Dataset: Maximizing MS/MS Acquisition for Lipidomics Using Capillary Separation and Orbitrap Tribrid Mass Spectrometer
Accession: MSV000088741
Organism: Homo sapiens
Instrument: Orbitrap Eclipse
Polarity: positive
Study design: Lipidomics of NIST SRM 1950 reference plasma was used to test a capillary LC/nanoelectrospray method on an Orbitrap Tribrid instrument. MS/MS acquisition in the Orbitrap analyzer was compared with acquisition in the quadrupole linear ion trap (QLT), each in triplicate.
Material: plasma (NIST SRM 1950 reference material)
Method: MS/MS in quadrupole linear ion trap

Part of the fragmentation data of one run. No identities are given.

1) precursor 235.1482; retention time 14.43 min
mz,intensity
56.9240,100
69.0491,6
81.0491,12
95.0070,11
105.0940,8
109.0090,8
121.0760,6
123.0480,12
179.0710,99
217.1110,7

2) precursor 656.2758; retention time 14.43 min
mz,intensity
565.2160,74
566.1350,23
568.3491,27
583.1940,37
600.1810,48
600.6550,17
621.3151,100
622.3010,21
624.2420,29
639.3320,29

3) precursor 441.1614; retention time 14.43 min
mz,intensity
57.0080,6
71.0080,8
85.0920,7
89.0910,18
98.9970,100
119.0831,15
133.0750,18
181.0630,12
352.1121,23
423.2340,6

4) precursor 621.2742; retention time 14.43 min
mz,intensity
89.0620,13
131.1520,7
133.0190,17
154.9570,9
269.1500,10
278.2100,6
287.2380,13
361.2830,32
509.2491,39
565.2570,100

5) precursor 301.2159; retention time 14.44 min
mz,intensity
56.9300,32
95.1061,33
109.0530,32
133.0260,99
147.0630,38
159.0700,34
173.1201,100
241.8820,28
255.0940,43
283.0560,37

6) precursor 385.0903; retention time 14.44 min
mz,intensity
73.0341,15
91.0370,16
99.0860,15
149.0860,19
167.0600,22
221.0551,36
225.0370,100
239.0800,49
295.1281,17
299.0310,20

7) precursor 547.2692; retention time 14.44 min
mz,intensity
118.8371,5
119.1451,100
133.0181,22
279.0440,3

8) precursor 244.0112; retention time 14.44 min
mz,intensity
54.9040,24
68.9721,65
72.9830,16
94.9601,13
109.0540,12
111.0031,16
114.9830,100
125.0390,13
147.0701,16
161.9471,30

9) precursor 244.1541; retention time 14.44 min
mz,intensity
54.9530,100
72.9350,27
84.9200,17
107.0630,10
111.9761,12
131.9860,11
159.9621,49
188.0610,23
215.9771,21
226.2121,17

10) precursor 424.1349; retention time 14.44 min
mz,intensity
68.9721,8
83.1040,8
84.9570,100
89.0141,4
99.0170,13
102.1060,4
109.0630,4
133.1720,6

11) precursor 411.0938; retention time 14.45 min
mz,intensity
133.1040,42
201.0550,30
240.9731,18
247.0820,83
317.0131,18
327.0560,25
369.0970,16
375.4581,17
378.1600,100
393.3250,27

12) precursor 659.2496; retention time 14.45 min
mz,intensity
89.1220,6
119.0670,5
528.0000,4
529.8190,3
530.1921,15
586.2180,100
630.8160,5
642.3160,29

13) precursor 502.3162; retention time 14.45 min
mz,intensity
88.1131,100
103.0301,4
119.0900,12
121.1161,5
132.9760,6
135.0360,5
165.0331,3
361.1280,5
485.3351,4

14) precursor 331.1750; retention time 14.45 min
mz,intensity
56.9541,14
81.0280,12
99.0230,100
108.0550,32
111.0310,16
201.1190,10
228.9050,12
268.3070,39
271.2040,22
313.2740,25

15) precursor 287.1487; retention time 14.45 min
mz,intensity
56.9770,23
68.9560,30
99.0011,53
109.0160,22
111.0650,28
161.1160,30
175.0550,23
227.2650,17
269.2090,52
287.1480,100

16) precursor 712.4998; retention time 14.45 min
mz,intensity
81.0010,71
109.0610,62
119.0610,100
123.0450,99
133.0050,59
290.9791,81
314.0030,53
598.3540,50
694.3411,49
695.3610,49

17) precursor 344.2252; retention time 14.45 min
mz,intensity
56.9400,57
72.9720,43
90.9640,46
98.9641,31
105.0540,87
123.0200,31
163.0040,100
187.1320,44
297.2880,52
325.1560,77

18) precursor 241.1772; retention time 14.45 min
mz,intensity
55.0130,52
56.9711,100
69.0341,71
71.0490,32
83.0210,49
95.0711,44
97.1210,48
109.0460,46
185.0170,80
223.1060,54

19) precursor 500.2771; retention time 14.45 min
mz,intensity
74.0700,17
102.1131,100
103.1250,34
133.0690,17
360.1890,34
387.2300,20
410.2190,25
438.4090,37
441.2701,31
483.3720,20

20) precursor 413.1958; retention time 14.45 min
mz,intensity
56.9201,7
83.0881,5
102.0871,21
111.0370,12
119.0711,18
129.0160,9
133.0820,100
134.0700,58
135.0820,10
279.9140,5

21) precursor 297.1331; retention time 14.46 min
mz,intensity
54.9480,27
56.9351,32
81.0320,29
91.0240,31
133.1360,61
225.1111,39
227.0220,100
241.1680,62
281.1340,36
283.0720,58

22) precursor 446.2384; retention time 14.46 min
mz,intensity
73.0220,19
90.9931,16
99.1011,100
119.1011,20
148.9790,12
167.0061,12
204.1940,12
205.0981,10
359.0080,25
359.9901,60

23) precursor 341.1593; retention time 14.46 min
mz,intensity
54.8981,21
72.9370,60
81.1130,11
90.9930,64
95.0350,21
99.0920,100
284.1620,28
285.1570,83
323.1710,9
325.0171,22

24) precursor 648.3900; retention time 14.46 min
mz,intensity
85.0430,12
102.1340,100
119.0540,18
133.1481,43
183.9901,15
261.2020,5
279.2000,13
486.8671,5
613.5071,5
631.1590,4

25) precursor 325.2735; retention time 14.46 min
mz,intensity
56.8910,30
81.0700,16
83.0830,19
95.1080,17
109.0930,16
121.0930,19
135.1180,18
213.0330,48
269.0260,100
307.1740,48

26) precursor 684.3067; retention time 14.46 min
mz,intensity
119.1311,26
225.0660,31
239.0511,22
355.0270,74
359.0301,100
429.0690,76
565.2500,62
611.2241,20
621.2651,72
667.2781,44

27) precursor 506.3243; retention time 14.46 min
mz,intensity
86.0791,8
88.0430,9
104.1430,79
121.0770,9
123.0650,8
184.0941,100
376.2910,11
447.2140,6
488.3060,21
488.7540,4

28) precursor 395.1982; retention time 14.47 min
mz,intensity
56.9900,26
70.9970,23
83.0720,9
85.0930,38
89.0490,100
133.0730,81
177.1801,11
239.1120,44
378.4250,7
379.3600,24

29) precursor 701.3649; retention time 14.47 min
mz,intensity
123.1370,56
133.0090,100
221.0120,59
222.0370,44
224.9640,51
227.0670,52
239.1471,79
240.0681,66
240.9890,75
301.0181,53

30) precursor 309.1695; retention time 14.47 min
mz,intensity
56.8970,25
58.9540,63
83.1071,9
109.1161,12
123.0210,30
197.0251,13
207.1610,9
253.1100,32
291.0171,8
309.1721,100
